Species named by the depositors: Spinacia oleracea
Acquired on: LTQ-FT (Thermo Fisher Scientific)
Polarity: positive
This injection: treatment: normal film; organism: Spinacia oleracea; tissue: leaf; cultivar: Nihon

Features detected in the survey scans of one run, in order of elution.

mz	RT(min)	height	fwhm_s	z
616.291	27.29	2.2e4	9	-
502.598	27.29	1.5e4	69	-
1004.257	27.29	1.1e4	7	-
921.406	27.32	1.5e4	43	-
308.001	27.32	1.2e4	30	-
394.907	27.32	1.2e4	37	-
266.233	27.32	1.0e4	42	-
1384.641	27.32	9.9e3	9	-
541.616	27.32	8.9e3	31	-
1089.516	27.32	7.9e3	11	1
1140.659	27.35	9.4e3	26	1
469.354	27.38	1.8e4	30	-
304.640	27.38	8.0e3	84	2
1123.682	27.41	2.8e4	34	-
1088.245	27.41	2.6e4	17	-
1088.580	27.41	1.7e4	12	-
789.753	27.41	1.4e4	11	-
552.835	27.41	1.2e4	17	-
1305.293	27.41	9.5e3	14	-
236.184	27.44	2.6e4	12	-
1252.599	27.46	1.7e4	5	1
957.472	27.46	1.4e4	7	1
1103.530	27.46	1.4e4	10	1
825.429	27.46	1.1e4	9	1
816.058	27.50	1.1e4	19	-
507.114	27.50	9.9e3	7	-
932.068	27.52	1.8e4	17	-
614.247	27.52	1.4e4	7	-
691.024	27.52	1.4e4	12	-
921.364	27.52	1.1e4	7	-
789.737	27.52	9.8e3	10	-
378.030	27.52	8.5e3	32	-
825.393	27.55	1.7e4	12	1
381.036	27.55	1.3e4	19	-
308.001	27.55	1.2e4	17	-
173.699	27.58	1.5e4	10	-
1006.934	27.58	1.1e4	9	-
368.565	27.58	8.0e3	10	-
1070.959	27.61	1.6e4	15	-
816.184	27.61	1.3e4	19	-
